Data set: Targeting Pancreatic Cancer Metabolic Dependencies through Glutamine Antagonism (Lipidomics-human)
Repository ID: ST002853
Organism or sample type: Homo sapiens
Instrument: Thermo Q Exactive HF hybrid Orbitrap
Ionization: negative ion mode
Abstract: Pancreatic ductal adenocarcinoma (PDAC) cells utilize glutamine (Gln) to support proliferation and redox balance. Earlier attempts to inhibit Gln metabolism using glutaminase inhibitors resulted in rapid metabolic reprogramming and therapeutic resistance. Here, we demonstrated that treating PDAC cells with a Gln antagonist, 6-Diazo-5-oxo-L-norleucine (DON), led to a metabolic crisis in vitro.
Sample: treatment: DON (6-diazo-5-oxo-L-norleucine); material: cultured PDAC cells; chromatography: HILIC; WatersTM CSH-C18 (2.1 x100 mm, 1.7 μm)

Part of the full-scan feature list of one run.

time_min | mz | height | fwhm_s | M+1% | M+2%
5.77 | 134.018 | 4.8e4 | 20 | - | -
5.77 | 94.962 | 4.6e4 | 8 | - | -
5.79 | 156.942 | 8.8e4 | 12 | - | -
5.79 | 157.051 | 3.6e4 | 9 | - | -
5.79 | 220.039 | 3.3e4 | 19 | - | -
5.81 | 134.019 | 4.7e4 | 8 | - | -
5.81 | 106.060 | 3.0e4 | 19 | - | -
5.81 | 188.938 | 2.9e4 | 70 | - | -
5.81 | 157.122 | 2.5e4 | 50 | - | -
5.86 | 163.062 | 3.6e4 | 27 | - | -
5.86 | 121.522 | 2.1e4 | 8 | - | -
5.88 | 131.035 | 8.1e4 | 16 | - | -
5.88 | 87.007 | 4.6e4 | 17 | - | -
5.88 | 171.067 | 3.4e4 | 20 | - | -
5.88 | 302.065 | 2.5e4 | 21 | - | -
5.90 | 288.070 | 4.1e4 | 20 | 12 | -
5.93 | 132.011 | 1.3e5 | 16 | 3 | -
5.93 | 125.899 | 4.9e4 | 13 | - | -
5.93 | 96.976 | 4.1e4 | 29 | - | -
5.95 | 136.018 | 4.2e4 | 16 | - | -
5.95 | 329.084 | 2.6e4 | 20 | - | -
5.97 | 94.996 | 4.7e4 | 7 | - | -
5.97 | 121.520 | 2.3e4 | 19 | - | -
5.97 | 121.476 | 2.1e4 | 8 | - | -
5.97 | 77.770 | 1.9e4 | 5 | - | -
5.99 | 162.959 | 3.5e4 | 27 | - | -
6.04 | 94.996 | 4.0e4 | 7 | - | -
6.04 | 106.060 | 3.2e4 | 7 | - | -
6.04 | 218.046 | 2.7e4 | 9 | - | -
6.04 | 218.162 | 2.4e4 | 7 | - | -
6.06 | 79.956 | 6.1e4 | 7 | - | -
6.06 | 124.031 | 3.5e4 | 5 | - | -
6.08 | 73.028 | 2.1e4 | 16 | - | -
6.10 | 123.981 | 4.9e4 | 9 | - | -
6.10 | 240.084 | 2.5e4 | 24 | - | -
6.10 | 167.057 | 2.1e4 | 20 | - | -
6.15 | 79.956 | 7.3e4 | 12 | - | -
6.15 | 125.899 | 4.5e4 | 17 | - | -
6.15 | 121.476 | 2.3e4 | 12 | - | -
6.17 | 108.055 | 1.2e5 | 16 | - | -
6.17 | 145.051 | 9.0e4 | 5 | - | -
6.17 | 171.067 | 2.8e4 | 22 | - | -
6.17 | 77.968 | 2.0e4 | 13 | - | -
6.19 | 74.992 | 9.4e4 | 88 | 10 | 10
6.19 | 170.996 | 4.7e4 | 37 | - | -
6.22 | 124.031 | 4.1e4 | 11 | - | -
6.22 | 123.982 | 3.9e4 | 11 | - | -
6.22 | 218.162 | 2.0e4 | 9 | - | -
6.24 | 114.935 | 7.8e4 | 43 | - | -
6.24 | 88.039 | 6.0e4 | 35 | - | -
6.26 | 94.963 | 5.0e4 | 11 | - | -
6.26 | 173.956 | 2.6e4 | 30 | - | -
6.28 | 125.000 | 2.6e4 | 16 | - | -
6.28 | 121.521 | 2.0e4 | 11 | - | -
6.31 | 180.957 | 2.2e4 | 46 | 17 | -
6.31 | 140.964 | 1.9e4 | 43 | - | -
6.33 | 130.050 | 9.9e4 | 16 | - | -
6.35 | 163.061 | 3.9e4 | 8 | - | -
6.35 | 186.078 | 2.5e4 | 30 | - | -
6.35 | 82.966 | 2.4e4 | 17 | - | -
6.35 | 110.035 | 2.3e4 | 14 | - | -
6.35 | 132.867 | 2.0e4 | 19 | - | -
6.37 | 170.996 | 3.6e4 | 7 | - | -
6.37 | 82.939 | 2.9e4 | 17 | - | -
6.37 | 121.478 | 2.2e4 | 12 | - | -
6.40 | 74.992 | 1.1e5 | 12 | - | -
6.40 | 190.071 | 6.0e4 | 20 | 7 | -
6.42 | 135.044 | 2.7e4 | 18 | - | -
6.44 | 94.963 | 5.2e4 | 14 | - | -
6.47 | 222.914 | 5.5e4 | 38 | - | -
6.47 | 199.076 | 2.0e4 | 15 | - | -
6.49 | 166.017 | 7.9e4 | 8 | - | -
6.51 | 93.000 | 3.7e4 | 29 | - | -
6.51 | 181.006 | 2.4e4 | 13 | - | -
6.54 | 162.959 | 3.6e4 | 33 | - | -
6.54 | 262.906 | 2.5e4 | 38 | - | -
6.54 | 121.475 | 2.3e4 | 8 | - | -
6.58 | 298.105 | 5.7e4 | 19 | 10 | -
6.58 | 401.077 | 4.3e4 | 22 | 24 | -
6.61 | 125.899 | 4.9e4 | 13 | - | -
6.61 | 173.957 | 3.8e4 | 39 | - | -
6.61 | 188.939 | 2.4e4 | 41 | - | -
6.63 | 96.976 | 6.6e4 | 36 | - | -
6.63 | 162.959 | 2.7e4 | 10 | - | -
6.65 | 131.035 | 3.8e4 | 7 | - | -
6.65 | 157.123 | 2.0e4 | 7 | - | -
6.68 | 116.933 | 6.0e4 | 119 | - | -
6.68 | 76.981 | 2.4e4 | 28 | - | -
6.72 | 107.933 | 5.2e4 | 98 | - | -
6.75 | 77.770 | 2.0e4 | 7 | - | -
6.77 | 164.032 | 1.2e5 | 10 | - | -
6.79 | 114.935 | 7.1e4 | 10 | - | -
6.79 | 94.996 | 6.7e4 | 18 | - | -
6.79 | 279.038 | 5.0e4 | 20 | - | -
6.79 | 121.520 | 3.2e4 | 10 | - | -
6.79 | 98.023 | 2.7e4 | 27 | - | -
6.79 | 77.770 | 2.2e4 | 10 | - | -
6.81 | 265.082 | 7.1e4 | 18 | 13 | -
6.81 | 170.996 | 6.0e4 | 47 | - | -
6.81 | 120.044 | 4.5e4 | 15 | - | -
6.81 | 222.061 | 2.5e4 | 21 | - | -
6.81 | 328.044 | 2.4e4 | 17 | - | -
6.81 | 281.035 | 2.2e4 | 17 | - | -
6.81 | 167.057 | 2.1e4 | 28 | - | -
6.81 | 418.167 | 2.0e4 | 14 | - | -
6.84 | 116.034 | 2.5e4 | 17 | - | -
6.84 | 77.782 | 2.0e4 | 8 | - | -
6.87 | 118.917 | 8.5e4 | 10 | - | -
6.87 | 77.771 | 3.5e4 | 7 | - | -
6.87 | 121.477 | 2.9e4 | 21 | - | -
6.87 | 74.023 | 2.4e4 | 13 | - | -
6.87 | 199.036 | 2.3e4 | 17 | - | -
6.87 | 127.896 | 2.2e4 | 25 | - | -
6.89 | 169.097 | 5.8e4 | 36 | 10 | -
6.89 | 174.056 | 5.7e4 | 8 | - | -
6.89 | 238.039 | 5.6e4 | 18 | - | -
6.89 | 121.477 | 4.0e4 | 16 | - | -
6.89 | 121.499 | 2.9e4 | 15 | - | -
6.89 | 165.035 | 2.8e4 | 15 | - | -
6.89 | 121.520 | 2.8e4 | 5 | - | -
6.89 | 258.920 | 2.7e4 | 203 | - | -
6.89 | 76.956 | 2.1e4 | 29 | - | -
6.89 | 121.543 | 2.1e4 | 23 | - | -
6.89 | 181.050 | 1.9e4 | 6 | - | -
6.91 | 194.905 | 1.3e5 | 15 | 7 | -
6.91 | 204.063 | 8.4e4 | 15 | 9 | -
6.91 | 360.070 | 8.2e4 | 19 | 14 | -
6.91 | 361.158 | 5.3e4 | 23 | - | -
6.91 | 243.995 | 3.7e4 | 23 | - | -
6.91 | 156.074 | 3.7e4 | 15 | - | -
6.91 | 348.063 | 3.2e4 | 21 | - | -
6.91 | 245.991 | 2.3e4 | 17 | - | -
6.91 | 77.771 | 2.2e4 | 8 | - | -
6.91 | 116.034 | 2.1e4 | 9 | - | -
6.93 | 205.028 | 6.7e4 | 16 | - | -
6.93 | 249.048 | 4.6e4 | 21 | - | -
6.93 | 121.521 | 3.7e4 | 23 | - | -
6.93 | 77.771 | 2.8e4 | 13 | - | -
6.93 | 127.050 | 2.8e4 | 16 | - | -
6.93 | 77.782 | 2.5e4 | 18 | - | -
6.93 | 198.953 | 2.2e4 | 82 | - | -
6.93 | 111.008 | 2.1e4 | 19 | - | -
6.93 | 199.037 | 2.0e4 | 7 | - | -
6.95 | 132.055 | 6.2e4 | 11 | - | -
6.95 | 89.038 | 6.1e4 | 17 | - | -
6.95 | 131.035 | 4.9e4 | 5 | - | -
6.95 | 91.029 | 4.4e4 | 16 | - | -
6.95 | 77.747 | 3.2e4 | 11 | - | -
6.95 | 135.970 | 3.2e4 | 93 | - | -
6.95 | 106.059 | 3.0e4 | 6 | - | -
6.95 | 107.043 | 2.8e4 | 14 | - | -
6.95 | 121.051 | 2.5e4 | 33 | - | -
6.95 | 145.051 | 2.5e4 | 17 | - | -
6.95 | 121.498 | 2.3e4 | 7 | - | -
6.95 | 133.050 | 2.3e4 | 13 | - | -
6.95 | 121.453 | 2.2e4 | 8 | - | -
6.95 | 186.077 | 2.1e4 | 17 | - | -
6.97 | 89.008 | 6.0e4 | 7 | - | -
6.97 | 125.899 | 5.9e4 | 28 | - | -
6.99 | 485.990 | 2.1e4 | 20 | - | -
7.01 | 146.045 | 3.9e4 | 17 | - | -
7.01 | 77.748 | 2.5e4 | 18 | - | -
7.01 | 77.736 | 2.0e4 | 6 | - | -
7.06 | 94.963 | 7.8e4 | 19 | - | -
7.08 | 232.924 | 9.9e4 | 25 | - | -
7.08 | 89.008 | 6.0e4 | 15 | - | -
7.08 | 146.045 | 4.3e4 | 8 | - | -
7.08 | 77.968 | 3.3e4 | 105 | - | -
7.08 | 174.954 | 2.9e4 | 26 | - | -
7.08 | 76.981 | 2.4e4 | 10 | - | -
7.08 | 121.523 | 2.0e4 | 8 | - | -
7.08 | 90.986 | 1.9e4 | 21 | - | -
7.10 | 173.956 | 5.7e4 | 21 | - | -
7.10 | 91.038 | 2.2e4 | 19 | - | -
7.12 | 173.957 | 4.8e4 | 11 | - | -
7.14 | 94.962 | 7.5e4 | 12 | - | -
7.17 | 172.916 | 2.2e4 | 16 | - | -
7.17 | 90.954 | 1.9e4 | 50 | - | -
7.19 | 94.996 | 7.3e4 | 11 | - | -
7.19 | 222.914 | 3.3e4 | 19 | - | -
7.21 | 162.959 | 2.9e4 | 19 | - | -
7.21 | 317.147 | 2.6e4 | 8 | - | -
7.23 | 135.970 | 2.3e4 | 14 | - | -
7.23 | 121.520 | 2.0e4 | 19 | - | -
7.26 | 130.112 | 7.8e4 | 8 | - | -
7.26 | 283.163 | 5.7e4 | 7 | 11 | -
7.26 | 125.899 | 3.0e4 | 11 | - | -
7.26 | 76.981 | 2.1e4 | 8 | - | -
7.28 | 94.996 | 6.8e4 | 9 | - | -
7.28 | 162.960 | 2.6e4 | 7 | - | -
7.30 | 215.064 | 1.1e5 | 7 | - | -
7.30 | 130.113 | 9.6e4 | 11 | - | -
7.32 | 94.963 | 7.0e4 | 17 | - | -
7.32 | 91.005 | 2.2e4 | 20 | - | -
7.32 | 90.954 | 2.0e4 | 16 | - | -
7.32 | 76.957 | 2.0e4 | 15 | - | -
7.34 | 121.475 | 3.3e4 | 7 | - | -
7.34 | 195.854 | 2.8e4 | 6 | - | -
7.34 | 77.781 | 2.0e4 | 11 | - | -
7.37 | 77.748 | 2.8e4 | 10 | - | -
7.39 | 121.476 | 4.7e4 | 11 | - | -
7.39 | 76.981 | 2.2e4 | 21 | - | -
7.39 | 91.036 | 2.2e4 | 21 | - | -
7.39 | 121.454 | 2.1e4 | 12 | - | -
7.39 | 420.122 | 2.0e4 | 55 | - | -
7.41 | 251.889 | 1.2e5 | 11 | - | -
7.41 | 226.869 | 7.6e4 | 14 | - | -
7.41 | 121.520 | 4.0e4 | 6 | - | -
7.41 | 204.054 | 3.5e4 | 19 | - | -
7.41 | 195.854 | 3.3e4 | 14 | - | -
7.41 | 188.076 | 3.3e4 | 16 | - | -
7.41 | 150.919 | 1.9e4 | 21 | - | -
7.44 | 146.932 | 6.6e4 | 16 | - | -
7.44 | 253.888 | 5.6e4 | 11 | - | -
7.44 | 121.475 | 5.1e4 | 5 | - | -
7.44 | 137.074 | 4.3e4 | 14 | - | -
7.44 | 77.747 | 4.1e4 | 8 | - | -
7.44 | 146.998 | 3.5e4 | 12 | - | -
7.44 | 212.007 | 3.1e4 | 19 | - | -
7.44 | 77.781 | 2.7e4 | 9 | - | -
7.44 | 273.075 | 2.2e4 | 11 | - | -
7.46 | 121.521 | 4.6e4 | 9 | - | -
7.46 | 77.770 | 4.2e4 | 9 | - | -
7.46 | 145.050 | 4.1e4 | 6 | - | -
7.46 | 121.499 | 3.0e4 | 12 | - | -
7.46 | 339.926 | 3.0e4 | 13 | - | -
7.46 | 173.056 | 2.9e4 | 14 | - | -
7.46 | 77.782 | 2.7e4 | 9 | - | -
7.46 | 106.059 | 2.7e4 | 8 | - | -
7.46 | 485.992 | 2.6e4 | 9 | - | -
7.46 | 77.737 | 2.6e4 | 5 | - | -
7.46 | 136.100 | 2.6e4 | 18 | - | -
7.46 | 163.062 | 2.5e4 | 10 | - | -
7.46 | 121.544 | 2.4e4 | 8 | - | -
7.46 | 121.542 | 2.4e4 | 17 | - | -
7.46 | 90.008 | 2.3e4 | 5 | - | -
7.46 | 136.050 | 2.1e4 | 4 | - | -
7.46 | 119.942 | 2.0e4 | 36 | - | -
7.48 | 161.912 | 1.2e5 | 8 | - | -
7.48 | 210.003 | 7.1e4 | 12 | - | -
7.48 | 121.522 | 5.1e4 | 7 | - | -
7.48 | 137.132 | 4.4e4 | 14 | - | -
7.48 | 77.748 | 3.9e4 | 9 | - | -
7.48 | 136.099 | 3.7e4 | 13 | - | -
7.48 | 132.090 | 3.0e4 | 14 | - | -
7.48 | 77.736 | 2.7e4 | 14 | - | -
7.48 | 214.006 | 2.0e4 | 18 | - | -
7.48 | 129.735 | 2.0e4 | 12 | - | -
7.50 | 77.747 | 3.6e4 | 5 | - | -
7.50 | 275.995 | 3.5e4 | 11 | - | -
7.50 | 121.498 | 3.2e4 | 11 | - | -
7.52 | 121.478 | 4.1e4 | 5 | - | -
7.52 | 77.771 | 4.0e4 | 5 | - | -
7.52 | 197.851 | 3.8e4 | 19 | - | -
7.52 | 77.749 | 3.5e4 | 10 | - | -
7.52 | 77.782 | 2.4e4 | 6 | - | -
7.54 | 183.992 | 3.9e4 | 14 | - | -
7.54 | 227.959 | 3.9e4 | 15 | - | -
7.54 | 438.132 | 3.8e4 | 41 | - | -
7.54 | 199.076 | 3.5e4 | 51 | - | -
7.54 | 77.772 | 3.3e4 | 10 | - | -
7.54 | 77.750 | 2.2e4 | 9 | - | -
7.54 | 77.738 | 2.2e4 | 6 | - | -
7.56 | 94.996 | 6.9e4 | 21 | - | -
7.56 | 235.953 | 6.1e4 | 30 | - | -
7.56 | 313.930 | 4.8e4 | 30 | - | -
7.56 | 121.524 | 4.1e4 | 9 | - | -
7.56 | 77.772 | 3.5e4 | 9 | - | -
7.56 | 183.991 | 3.0e4 | 19 | - | -
7.56 | 90.986 | 2.2e4 | 21 | - | -
7.58 | 107.933 | 4.3e4 | 24 | - | -
7.58 | 121.480 | 3.9e4 | 5 | - | -
7.58 | 94.991 | 2.3e4 | 10 | - | -
7.58 | 77.784 | 2.1e4 | 8 | - | -
7.58 | 77.739 | 2.0e4 | 7 | - | -
7.60 | 190.008 | 3.0e4 | 14 | - | -
7.62 | 156.942 | 6.8e4 | 10 | - | -
7.62 | 279.059 | 2.9e4 | 9 | - | -
7.62 | 301.999 | 2.1e4 | 10 | - | -
7.65 | 94.963 | 7.5e4 | 5 | - | -
7.65 | 114.935 | 6.2e4 | 16 | - | -
7.65 | 215.064 | 5.8e4 | 19 | - | -
7.65 | 281.111 | 2.8e4 | 10 | - | -
7.65 | 77.748 | 2.7e4 | 6 | - | -
7.67 | 128.008 | 1.3e5 | 10 | - | -
7.67 | 267.072 | 6.9e4 | 17 | 12 | -
7.67 | 77.771 | 2.8e4 | 7 | - | -
7.69 | 162.959 | 2.2e4 | 19 | - | -
7.71 | 362.119 | 2.0e4 | 13 | - | -
7.71 | 90.986 | 2.0e4 | 10 | - | -
7.73 | 156.942 | 8.6e4 | 20 | - | -
7.73 | 122.966 | 2.4e4 | 35 | - | -
7.73 | 222.914 | 2.3e4 | 25 | - | -
7.76 | 283.163 | 1.2e5 | 16 | - | -
7.76 | 187.071 | 7.5e4 | 14 | - | -
7.76 | 121.522 | 3.7e4 | 8 | - | -
7.76 | 91.005 | 2.1e4 | 41 | - | -
7.76 | 137.133 | 2.0e4 | 10 | - | -
7.78 | 114.935 | 6.8e4 | 15 | - | -
7.78 | 169.097 | 3.3e4 | 49 | - | -
7.78 | 121.500 | 2.5e4 | 8 | - | -
7.78 | 290.180 | 2.4e4 | 17 | - | -
7.80 | 137.074 | 4.1e4 | 20 | - | -
7.82 | 94.996 | 7.4e4 | 9 | - | -
7.82 | 125.034 | 5.6e4 | 14 | - | -
7.82 | 115.050 | 4.1e4 | 14 | - | -
7.82 | 109.040 | 2.9e4 | 26 | - | -
7.82 | 121.051 | 2.3e4 | 17 | - | -
7.84 | 269.054 | 8.9e4 | 16 | - | -
7.84 | 121.520 | 4.8e4 | 9 | - | -
7.84 | 212.007 | 3.1e4 | 20 | - | -
7.84 | 77.771 | 3.0e4 | 10 | - | -
7.84 | 214.006 | 2.6e4 | 16 | - | -
7.84 | 173.956 | 2.4e4 | 15 | - | -
7.84 | 121.543 | 2.2e4 | 15 | - | -
7.84 | 87.055 | 2.1e4 | 16 | - | -
7.84 | 270.026 | 2.1e4 | 18 | - | -
7.84 | 77.736 | 1.9e4 | 6 | - | -
7.84 | 121.497 | 1.9e4 | 10 | - | -
7.86 | 210.010 | 5.6e4 | 18 | - | -
7.86 | 204.054 | 4.5e4 | 17 | - | -
7.86 | 136.100 | 2.8e4 | 17 | - | -
7.86 | 126.044 | 2.8e4 | 18 | - | -
7.86 | 170.996 | 2.7e4 | 13 | - | -
7.86 | 304.052 | 2.4e4 | 17 | - | -
7.86 | 121.453 | 2.3e4 | 8 | - | -
7.86 | 77.781 | 2.1e4 | 9 | - | -
7.86 | 91.036 | 2.0e4 | 17 | - | -
7.88 | 94.996 | 7.8e4 | 12 | - | -
7.88 | 188.077 | 4.4e4 | 17 | - | -
7.88 | 136.099 | 2.8e4 | 19 | - | -
7.88 | 84.008 | 2.7e4 | 16 | - | -
7.88 | 485.996 | 2.6e4 | 30 | - | -
7.88 | 121.454 | 2.0e4 | 12 | - | -
7.91 | 159.040 | 8.2e4 | 14 | - | -
7.91 | 378.114 | 7.5e4 | 12 | 13 | -
7.91 | 121.028 | 4.2e4 | 33 | - | -
7.91 | 157.122 | 3.8e4 | 105 | - | -
7.91 | 107.933 | 3.2e4 | 9 | - | -
7.91 | 114.936 | 2.9e4 | 13 | - | -
7.91 | 132.090 | 2.8e4 | 16 | - | -
7.91 | 271.051 | 2.6e4 | 16 | - | -
7.91 | 485.990 | 2.6e4 | 20 | - | -
7.93 | 94.963 | 5.9e4 | 11 | - | -
7.93 | 121.477 | 5.1e4 | 23 | - | -
7.93 | 121.521 | 4.7e4 | 9 | - | -
7.93 | 192.032 | 4.5e4 | 13 | - | -
7.93 | 77.770 | 4.4e4 | 12 | - | -
7.93 | 77.748 | 4.0e4 | 9 | - | -
7.93 | 209.023 | 3.8e4 | 15 | - | -
7.93 | 121.498 | 3.5e4 | 10 | - | -
7.93 | 173.956 | 2.6e4 | 16 | - | -
7.93 | 77.782 | 2.5e4 | 20 | - | -
7.95 | 337.043 | 5.9e4 | 16 | 15 | -
7.95 | 380.129 | 4.7e4 | 15 | 13 | 32
7.95 | 121.476 | 4.5e4 | 16 | - | -
7.95 | 301.119 | 4.0e4 | 10 | - | -
7.95 | 215.837 | 3.1e4 | 15 | - | -
7.95 | 77.737 | 2.9e4 | 17 | - | -
7.95 | 77.782 | 2.6e4 | 17 | - | -
7.95 | 229.007 | 2.5e4 | 20 | - | -
7.95 | 143.998 | 2.3e4 | 15 | - | -
7.95 | 360.988 | 2.3e4 | 12 | - | -
7.97 | 104.034 | 4.4e4 | 10 | - | -
7.97 | 77.771 | 3.4e4 | 10 | - | -
7.97 | 77.748 | 3.3e4 | 6 | - | -
7.97 | 168.027 | 2.0e4 | 10 | - | -
7.97 | 226.952 | 2.0e4 | 16 | - | -
7.99 | 164.071 | 5.2e4 | 25 | 10 | -
7.99 | 121.455 | 2.3e4 | 15 | - | -
7.99 | 84.044 | 2.1e4 | 18 | - | -
8.02 | 121.475 | 4.4e4 | 7 | - | -
8.02 | 77.747 | 3.8e4 | 9 | - | -
8.02 | 192.033 | 3.1e4 | 7 | - | -
8.02 | 90.954 | 2.4e4 | 21 | - | -
8.02 | 76.990 | 1.9e4 | 39 | - | -
8.04 | 146.077 | 7.1e4 | 15 | - | -
8.04 | 245.970 | 5.9e4 | 13 | - | -
8.04 | 115.919 | 5.0e4 | 17 | - | -
8.04 | 149.045 | 4.6e4 | 7 | - | -
8.04 | 231.022 | 3.9e4 | 17 | - | -
8.04 | 157.123 | 2.8e4 | 31 | - | -
8.04 | 91.029 | 2.5e4 | 9 | - | -
8.04 | 77.782 | 2.4e4 | 11 | - | -
8.04 | 82.040 | 2.2e4 | 9 | - | -
8.04 | 137.034 | 2.0e4 | 17 | - | -
8.07 | 94.963 | 8.7e4 | 44 | - | -
8.07 | 148.010 | 5.8e4 | 17 | - | -
8.07 | 222.011 | 4.3e4 | 17 | - | -
8.07 | 143.914 | 2.9e4 | 28 | 16 | -
8.07 | 77.782 | 2.6e4 | 5 | - | -
8.07 | 134.893 | 2.2e4 | 22 | - | -
8.07 | 154.022 | 1.9e4 | 7 | - | -
8.09 | 116.904 | 7.3e4 | 27 | - | -
8.09 | 192.911 | 5.2e4 | 33 | - | -
8.09 | 325.089 | 4.6e4 | 17 | - | -
8.09 | 118.926 | 4.4e4 | 23 | - | -
8.09 | 170.996 | 3.7e4 | 17 | - | -
8.09 | 188.035 | 3.1e4 | 14 | - | -
8.09 | 206.033 | 2.2e4 | 18 | - | -
